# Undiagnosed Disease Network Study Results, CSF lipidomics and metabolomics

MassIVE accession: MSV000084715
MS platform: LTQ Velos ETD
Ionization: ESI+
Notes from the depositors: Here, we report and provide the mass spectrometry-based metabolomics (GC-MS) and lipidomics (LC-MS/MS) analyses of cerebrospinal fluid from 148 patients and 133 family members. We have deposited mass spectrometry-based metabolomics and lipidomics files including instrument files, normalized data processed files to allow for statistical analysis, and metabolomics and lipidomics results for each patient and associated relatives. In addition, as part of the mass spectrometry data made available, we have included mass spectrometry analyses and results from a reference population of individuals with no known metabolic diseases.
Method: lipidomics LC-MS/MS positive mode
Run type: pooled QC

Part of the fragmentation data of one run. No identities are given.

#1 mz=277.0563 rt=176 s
88.0299	130
125.1481	190
203.1945	164
217.2186	203
219.2171	355
233.1195	161
241.2768	140
245.0952	264
259.0938	999
260.1907	126

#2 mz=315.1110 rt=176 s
121.0650	459
164.9208	439
183.0631	500
187.1123	328
241.0982	647
255.1132	784
255.1597	686
283.0116	902
283.1087	999
297.1849	352

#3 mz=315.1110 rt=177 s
165.1287	209
187.1280	220
209.1471	205
227.1012	111
255.1454	383
269.1906	293
271.1836	203
279.1865	191
283.1021	754
297.2321	999

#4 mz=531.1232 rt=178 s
112.1124	141
277.0569	62
299.0388	169
358.2754	45
359.2788	105
377.2894	72
414.3209	83
487.3553	105
488.3581	999
489.3607	108

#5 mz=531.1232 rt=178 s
299.0995	239
487.4436	104
488.4321	999
489.3983	251

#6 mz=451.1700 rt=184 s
165.0316	100
231.0788	51
331.1314	666
339.0405	103
369.1840	69
377.0928	287
387.1945	590
395.1027	999
433.1551	524
451.1646	696

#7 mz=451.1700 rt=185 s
331.1614	35
339.0233	14
377.1161	21
387.2159	553
393.1952	13
394.3202	49
395.1577	999
433.1846	474

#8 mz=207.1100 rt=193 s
60.9429	150
119.0639	999
125.0687	29
146.0955	36
149.1195	19
164.1068	778
165.1440	30
179.0978	86
189.1423	106

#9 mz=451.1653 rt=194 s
331.1165	36
339.1292	12
365.1367	12
377.1664	19
387.1923	527
391.2107	17
393.0446	14
395.0600	999
395.6935	22
433.1168	476

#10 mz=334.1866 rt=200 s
97.1075	290
99.1351	162
109.1425	190
113.0428	280
149.1747	197
169.1152	175
171.1514	318
299.2056	164
316.2018	999
317.1442	882

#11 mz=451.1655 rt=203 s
331.1273	44
377.0239	19
387.1430	519
391.2130	11
395.0636	999
433.1281	441
433.8850	14

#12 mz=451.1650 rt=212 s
331.1324	39
339.1560	13
377.0886	17
387.1595	550
391.2718	12
395.0594	999
395.6621	23
433.1508	475
434.0216	12

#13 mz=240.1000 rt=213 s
127.0126	188
154.0237	41
165.0283	27
181.0597	262
191.0440	24
208.0612	17
209.0545	447
221.0928	56
222.0862	468
240.0969	999

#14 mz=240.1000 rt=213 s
127.0924	12
154.0172	25
181.1678	75
194.2384	19
208.0947	34
209.0328	332
221.1513	107
222.0685	999
223.0283	18
240.0973	338

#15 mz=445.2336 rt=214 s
271.2037	127
313.2249	44
357.2409	33
385.0963	64
387.1432	68
399.3610	38
413.2250	28
427.2305	329
428.3497	999
429.1078	102

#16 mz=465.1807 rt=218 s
331.1242	42
369.1674	11
377.1086	27
387.1503	601
387.8460	18
409.0750	654
409.7804	15
433.1201	999
433.8004	30
447.2824	23

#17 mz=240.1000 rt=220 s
127.0126	183
154.0235	35
165.0284	24
181.0597	245
191.0440	24
208.0610	24
209.0545	426
221.0928	62
222.0861	438
240.0968	999

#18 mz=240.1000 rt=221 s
154.0055	19
181.1581	31
208.1613	26
209.0116	344
221.0859	91
222.0496	999

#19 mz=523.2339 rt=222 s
423.2249	11
435.3041	16
458.8871	24
463.2230	64
465.1840	310
479.2893	23
487.2951	19
491.2030	20
505.3289	112
523.2269	999

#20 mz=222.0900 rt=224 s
154.0235	7
164.0347	6
165.0282	29
191.0440	7
193.0595	13
222.0861	999

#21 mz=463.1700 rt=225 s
147.1172	15
275.0086	166
351.0399	194
407.1027	999
463.1677	465

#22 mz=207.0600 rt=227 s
123.1271	48
125.1149	360
135.1815	41
137.1281	49
149.0982	83
151.1129	49
163.1434	74
165.1568	185
179.0847	999
189.0949	554

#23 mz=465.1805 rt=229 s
331.1206	40
369.2777	13
377.1621	24
387.1604	682
408.3569	29
409.0971	372
433.1479	999
433.8126	29

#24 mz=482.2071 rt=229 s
404.3448	30
419.2631	43
425.1503	44
426.2339	50
440.1368	86
450.2442	33
463.4245	44
464.2786	122
465.2013	999
465.9179	31

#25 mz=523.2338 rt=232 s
320.9194	24
363.1460	41
409.3047	48
425.2608	51
463.2810	101
465.1632	999
491.3049	29
505.2932	177
506.2623	42
514.8936	121

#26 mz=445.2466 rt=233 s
269.0830	67
271.0033	90
313.1841	121
339.1394	78
385.1369	123
413.0514	72
426.3886	112
427.2903	998
428.2424	999
429.1114	332

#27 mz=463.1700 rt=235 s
147.1173	14
177.0317	11
275.0088	137
351.0403	195
407.1032	964
463.1718	999

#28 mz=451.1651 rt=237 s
331.1528	38
339.1094	14
377.1283	17
387.1499	524
395.0782	999
433.1081	466
433.9614	20

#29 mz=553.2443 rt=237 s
124.0578	100
133.0872	91
137.0635	78
201.8752	87
223.0931	89
309.1655	92
369.1819	179
395.0814	91
439.1276	291
495.1907	999

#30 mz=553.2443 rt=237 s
423.3355	32
465.2133	109
466.2866	49
493.3645	81
495.2139	999
517.4769	40
534.5560	37
535.4124	168
544.1449	49
544.8449	43

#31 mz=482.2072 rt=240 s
419.4608	25
425.1943	29
426.1878	32
440.1231	110
440.8024	27
446.3989	18
463.3319	32
464.3474	129
465.2254	999
473.0218	28

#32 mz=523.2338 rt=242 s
307.3391	17
377.0279	16
436.2664	21
461.0972	21
463.2790	74
465.1577	999
471.0501	17
487.2848	23
505.1544	106
506.2368	33

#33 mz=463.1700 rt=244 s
147.1171	10
275.0086	101
351.0400	170
407.1028	999
463.1659	325

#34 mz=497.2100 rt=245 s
97.0049	184
189.0315	236
197.0578	465
241.0632	135
245.0943	999
301.1570	315
401.2097	468
419.2201	110
440.1324	76
447.1707	105

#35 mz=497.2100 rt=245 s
197.0640	132
401.2310	418
419.1955	999
419.9169	23
440.1400	64
441.1580	118
447.1562	231
465.1773	592
479.1865	270
497.2092	58

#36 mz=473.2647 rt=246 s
341.2193	40
409.2294	131
410.2850	43
425.4059	263
427.2849	39
455.2633	146
456.2738	52
461.8725	35
467.4398	999
468.2336	33

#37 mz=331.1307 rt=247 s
83.0773	66
101.1289	28
175.0205	413
181.0286	40
227.1421	58
231.0596	256
275.0422	588
313.1671	108
314.1973	23
331.1354	999

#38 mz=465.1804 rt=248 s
331.1669	41
369.2628	10
377.1282	25
387.2263	616
387.8307	16
408.3439	23
409.1772	429
433.2012	999
433.8722	21

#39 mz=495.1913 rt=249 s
195.0683	15
313.1675	16
369.2016	130
439.1681	999
440.1031	12
495.1855	423

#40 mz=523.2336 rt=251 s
391.3553	14
420.9387	16
423.2943	15
447.3094	17
461.1911	37
462.7280	14
463.3318	55
465.1677	999
505.3203	75
506.2710	32

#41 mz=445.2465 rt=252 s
125.0774	203
269.1539	189
347.1700	222
385.2034	445
401.0573	203
409.4918	212
417.4729	167
427.3136	894
428.2692	999
429.1570	525

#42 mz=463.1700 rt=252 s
147.1173	10
275.0087	98
351.0402	183
407.1030	999
463.1659	304

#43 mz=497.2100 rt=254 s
97.0049	178
167.0471	87
189.0316	206
197.0578	514
241.0632	133
245.0943	999
301.1570	372
401.2099	564
419.2202	158
447.1708	125

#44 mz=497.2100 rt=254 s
197.1050	133
301.3143	25
371.2753	17
401.2729	451
419.2778	999
440.2299	59
441.2103	91
447.1997	231
465.2303	611
479.2468	284

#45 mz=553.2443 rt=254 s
423.2181	27
425.1311	24
465.2774	90
466.2822	39
479.3456	20
493.2922	40
495.2070	999
535.2612	55
536.5087	26
544.8857	52

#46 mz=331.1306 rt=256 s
83.0875	96
101.1138	41
175.0051	672
181.0729	72
227.0988	99
231.0376	425
271.1592	14
275.0407	999
301.1565	21
313.2373	73

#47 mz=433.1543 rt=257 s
147.0028	22
321.0332	176
347.0872	42
377.0708	999
377.6868	29
387.1742	36
388.1819	42
396.2405	21
414.2876	16
415.3153	15

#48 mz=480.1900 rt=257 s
149.0369	72
179.0471	720
180.0413	132
313.1204	87
369.1833	317
407.1029	400
423.1344	170
424.1306	407
463.1659	809
480.1931	999

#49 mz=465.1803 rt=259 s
331.1245	40
377.0977	26
387.1664	639
387.8635	20
408.1032	24
409.1360	467
433.1528	999
465.1847	28

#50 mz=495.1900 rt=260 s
195.0382	11
313.1751	17
369.2138	136
383.1622	12
439.1223	999
439.8268	29
495.1938	372

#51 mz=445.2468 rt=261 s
203.2228	83
249.1939	135
267.0544	93
313.3573	154
373.1649	82
389.3057	198
404.0373	141
427.1565	651
428.8563	999
430.0615	86

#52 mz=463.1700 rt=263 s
275.0085	87
351.0399	174
407.1027	999
463.1657	244

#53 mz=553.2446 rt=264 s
465.1362	134
466.2456	126
491.8854	16
494.2687	25
495.1808	999
506.5313	24
535.2299	47
536.2657	16
544.0914	31
544.9305	24

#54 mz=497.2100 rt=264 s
181.0265	267
197.0579	535
245.0944	999
301.1571	352
314.1239	365
370.1866	719
371.1893	433
401.2097	521
440.1323	865
441.1344	624

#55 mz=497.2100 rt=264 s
197.0240	140
371.2224	61
401.2332	417
419.2276	999
439.1967	91
440.1704	384
441.1461	470
447.1544	217
465.1963	573
479.2184	260

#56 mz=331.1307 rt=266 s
83.0684	100
101.0614	42
175.0192	673
181.0227	77
227.0119	99
231.0485	421
275.0544	999
283.1525	10
301.1278	20
313.2457	47

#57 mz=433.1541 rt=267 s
116.9881	12
147.0269	25
241.0684	11
321.0497	253
347.0689	54
377.0852	999
387.1756	49
388.1939	75
403.1713	11
433.1602	745

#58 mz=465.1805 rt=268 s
331.1675	44
369.2308	11
377.1186	26
387.1799	671
408.3574	16
409.1337	268
433.1496	999
433.8961	13

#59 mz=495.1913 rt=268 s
195.0291	12
313.1252	16
369.1805	147
383.0679	12
439.1188	999
440.0597	23

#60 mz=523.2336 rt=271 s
391.2221	29
411.2796	42
425.3652	20
443.4817	34
463.8821	98
465.2261	999
487.1398	28
505.4056	112
517.1962	35
523.2392	564

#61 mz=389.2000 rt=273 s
159.8386	14
175.0162	18
231.0794	14
233.0797	16
276.0719	26
277.0710	20
331.1334	20
332.1346	296
333.1365	999
389.1993	270

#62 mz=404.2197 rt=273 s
201.0749	53
269.1942	49
285.3501	49
311.8093	87
330.2538	113
341.1926	105
349.2146	254
369.2595	217
386.0618	349
387.1768	999

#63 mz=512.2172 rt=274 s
456.1841	93
465.4196	47
467.3150	95
477.1725	71
480.2908	51
492.1628	61
494.3383	142
495.3478	999
503.3935	63
504.4139	51

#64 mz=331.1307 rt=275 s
83.0443	112
101.0512	37
175.0166	702
181.0437	63
227.0159	94
231.0779	426
275.0557	999
283.1250	11
301.1073	24
313.0821	31

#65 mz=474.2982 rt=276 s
386.4272	66
387.2365	999
411.2656	76
414.1459	69
439.3280	217
455.3704	65
456.2519	190
457.1647	430
466.1534	93
468.0465	224

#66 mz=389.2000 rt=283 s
175.0157	102
176.0191	76
177.0202	57
232.0821	32
233.0833	47
276.0720	52
277.0735	90
332.1345	273
333.1364	999
389.1996	107

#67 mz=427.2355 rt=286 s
185.0984	379
269.1778	496
295.1080	347
297.1565	305
315.1885	827
339.1092	308
367.1176	438
381.2975	233
409.2389	999
410.2655	329

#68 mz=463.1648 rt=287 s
275.0354	74
403.2307	60
405.2812	70
407.0927	999
417.4161	36
428.3536	36
445.3214	214
446.2599	61
454.8908	72
457.4617	87

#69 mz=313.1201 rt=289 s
83.0469	565
175.0126	279
227.0396	98
231.1148	37
257.0311	999
267.1724	40
281.2079	29
283.1493	35
295.1368	151
313.1172	580

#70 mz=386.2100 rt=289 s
181.1949	38
254.2197	32
328.1871	32
331.2275	50
341.2807	56
350.4276	70
351.3626	40
354.4078	72
368.2836	260
369.1919	999

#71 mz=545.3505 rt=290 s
371.2339	160
478.3168	999
485.0562	522
487.0642	377
488.3655	249
489.2248	783
501.1100	243
503.1536	647
527.3085	817
528.3134	426

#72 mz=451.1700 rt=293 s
165.0315	109
231.0787	50
331.1312	708
339.0402	108
369.1838	66
377.0926	288
387.1942	606
395.1026	999
433.1547	524
451.1645	693

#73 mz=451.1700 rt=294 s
331.1185	45
339.0215	18
377.0670	25
387.1820	591
387.8541	16
393.1589	31
394.2952	121
395.0999	999
433.1354	522
451.1739	117

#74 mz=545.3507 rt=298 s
415.2364	122
457.3773	143
478.8080	353
482.3675	124
485.2549	242
488.2061	722
489.1540	999
510.2887	125
527.2117	333
528.2955	154

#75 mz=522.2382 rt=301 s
422.1822	82
422.8921	33
449.1289	999
462.2023	40
464.3324	33
466.1890	116
504.2198	182
505.1917	405
506.2790	40
516.4537	54

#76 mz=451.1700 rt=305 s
165.0315	152
231.0787	73
331.1313	999
339.0404	129
369.1838	75
377.0926	418
387.1943	541
395.1027	893
433.1550	504
451.1651	388

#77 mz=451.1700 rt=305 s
331.1589	50
339.0412	16
369.2704	10
377.0840	22
387.1938	649
394.3327	79
395.0990	999
433.1364	519
433.7648	10

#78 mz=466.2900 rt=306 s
104.0933	148
184.0828	284
434.3129	10
448.3514	999
449.1787	207

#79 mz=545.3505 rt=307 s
457.2607	76
478.3749	423
478.9952	266
485.2317	125
489.1825	775
527.3107	225
528.4191	85
536.3930	999
537.1620	163
539.4472	162

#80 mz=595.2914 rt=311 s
117.8344	14
121.0286	23
133.0858	14
195.0421	26
213.0545	45
409.1055	57
421.7496	12
425.1134	255
481.1758	999
539.2270	96

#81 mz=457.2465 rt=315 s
156.2003	667
325.1304	289
369.1960	141
390.3073	357
397.3930	241
398.9333	267
401.3324	168
413.2371	233
439.1656	999
440.2560	203

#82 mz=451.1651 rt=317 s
387.1774	128
395.0957	999
432.5105	10
433.1847	115

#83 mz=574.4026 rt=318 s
184.0923	205
322.8369	76
507.6082	584
538.3026	98
539.3961	159
542.3752	76
556.3611	786
557.3333	506
565.2734	999
566.0159	360

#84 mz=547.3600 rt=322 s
459.3826	116
487.2468	553
488.2681	122
489.2594	138
499.1301	129
503.3195	152
529.3386	999
530.3366	820
538.3047	150
541.0355	298

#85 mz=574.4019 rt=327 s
104.1069	533
121.1021	94
123.0762	51
133.0873	92
134.9945	53
142.0989	49
184.0736	999
498.6022	62
520.3312	82
556.3234	73

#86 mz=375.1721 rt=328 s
263.0476	472
319.1103	999
375.1735	608

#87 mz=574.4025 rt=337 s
400.7021	145
411.7074	138
433.7859	223
520.5311	448
524.7880	999
539.3542	157
548.3685	164
556.4344	571
557.4041	720
566.1326	185

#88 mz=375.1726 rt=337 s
263.0475	477
319.1101	999
375.1733	605

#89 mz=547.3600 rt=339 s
475.1959	110
487.2548	768
488.3359	193
489.3476	53
511.7419	41
529.3311	417
530.4254	354
538.1647	999
538.9473	339
541.1028	47

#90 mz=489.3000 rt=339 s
319.1054	70
320.1135	159
321.1162	142
375.1701	115
376.1764	607
377.1790	999
431.2178	32
432.2390	31
433.2417	120
477.5380	34

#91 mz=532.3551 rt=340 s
319.1102	39
375.1729	999
431.2354	855
487.2985	325

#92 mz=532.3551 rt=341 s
375.0805	12
431.2009	218
487.2708	999
487.9796	27
515.2975	14

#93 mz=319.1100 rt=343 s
215.1642	17
231.2820	16
233.1594	334
245.1506	16
259.1810	27
263.0448	999
273.2814	29
283.1760	21
301.2161	288

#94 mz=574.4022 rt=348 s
451.4186	155
497.4217	149
520.7711	116
524.9257	264
539.4083	155
556.5010	999
557.4211	736
565.1713	108
570.3005	99
574.4006	398

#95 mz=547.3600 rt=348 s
475.1805	121
475.9013	21
487.2411	137
488.2517	45
489.3183	29
528.7294	21
529.3820	128
530.4319	138
538.2433	999
538.8987	264

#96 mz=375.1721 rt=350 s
263.0475	480
319.1101	999
375.1732	607

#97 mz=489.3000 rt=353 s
375.2987	15
376.2433	56
377.3039	67
431.3984	47
432.2992	355
433.2567	999
471.3729	118
472.3638	173

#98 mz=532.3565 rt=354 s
375.1884	13
403.2572	21
431.2383	223
487.3028	999
488.1910	12
515.3256	615
516.0024	10

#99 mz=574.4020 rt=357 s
472.4184	42
481.1396	999
481.8497	251
487.4077	111
501.8531	57
507.4853	157
529.5028	65
542.4812	58
556.2850	105
557.4389	110

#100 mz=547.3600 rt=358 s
221.1085	52
307.2566	52
468.3876	76
487.2745	999
488.2729	392
512.4985	77
529.2753	295
530.4255	430
538.2355	281
538.8566	56

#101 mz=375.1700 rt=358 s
263.0475	255
319.1101	984
375.1731	999

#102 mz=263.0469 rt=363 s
151.1704	34
167.0038	40
181.1824	32
189.2075	65
193.0573	31
205.1783	110
207.0956	85
217.1187	82
227.1835	75
245.2045	999

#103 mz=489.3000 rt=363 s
359.2640	12
360.2785	14
377.2272	27
432.3179	83
433.2776	247
471.4035	322
472.3679	999

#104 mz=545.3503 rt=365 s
415.3370	238
429.2569	170
471.3454	178
478.8268	212
485.0862	415
487.2981	174
489.2247	958
515.3810	156
527.2819	999
528.3893	719

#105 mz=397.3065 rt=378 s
209.1062	97
267.1850	90
271.1669	114
309.1915	114
337.2702	292
351.4263	129
353.2803	108
361.3959	132
379.3068	999
380.3298	109

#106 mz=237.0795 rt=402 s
104.1288	151
177.1745	174
179.2069	177
181.1503	93
191.2032	186
201.1959	88
205.1946	75
209.1842	107
219.1819	999
220.1936	136

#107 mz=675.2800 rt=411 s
560.3575	17
563.1952	74
568.9043	307
617.3541	12
618.4739	145
619.2693	999

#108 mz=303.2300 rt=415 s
135.0606	42
195.1888	199
233.1672	53
243.2225	73
245.1584	66
247.1906	46
257.2071	136
267.2139	95
275.2380	84
285.2091	999

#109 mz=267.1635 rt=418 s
123.1037	308
169.0995	491
183.1203	214
207.1334	161
209.1957	190
211.1269	230
221.1392	144
225.1727	230
231.2147	197
249.1524	999

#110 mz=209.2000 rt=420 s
121.1242	96
124.1483	91
139.1722	211
149.1446	309
151.1925	118
163.0851	107
167.0711	321
182.1964	198
191.1638	999
192.2319	102

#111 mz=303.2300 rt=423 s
135.1369	67
177.1664	76
195.1744	184
243.1551	87
245.2141	168
247.2023	52
257.2468	132
267.2169	70
275.2199	274
285.2353	999

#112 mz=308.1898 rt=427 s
129.0862	182
171.1426	234
176.1351	390
218.0869	252
267.1620	999
271.2301	89
272.2329	142
285.1252	181
289.2527	108
290.2446	742

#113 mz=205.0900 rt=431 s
119.1172	54
135.1658	221
145.0981	111
147.1058	101
149.0567	999
159.0388	159
161.0928	134
163.1627	248
177.1914	418
187.2181	464

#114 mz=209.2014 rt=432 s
139.1552	259
149.1435	286
151.0902	107
152.1307	187
153.1886	122
163.1636	153
167.1247	335
182.1964	506
191.0847	999
192.2062	210

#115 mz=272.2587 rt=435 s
95.0854	135
97.1010	49
109.1012	112
123.1168	60
167.1069	52
211.2063	155
244.2640	42
254.2483	324
255.2323	999
272.2621	937

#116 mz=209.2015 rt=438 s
139.1803	248
149.0924	257
151.1450	121
153.1511	92
163.1461	81
167.1205	297
177.1811	37
181.2124	73
191.1142	999
192.2056	88

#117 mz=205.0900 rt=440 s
109.1243	115
123.0777	90
145.0696	176
149.1503	999
159.1201	123
163.1943	246
163.9484	49
177.0887	355
187.2353	523
190.2462	49

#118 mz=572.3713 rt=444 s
125.0447	18
184.0851	849
371.2274	91
372.2544	95
373.2487	28
554.4138	999
555.4374	46
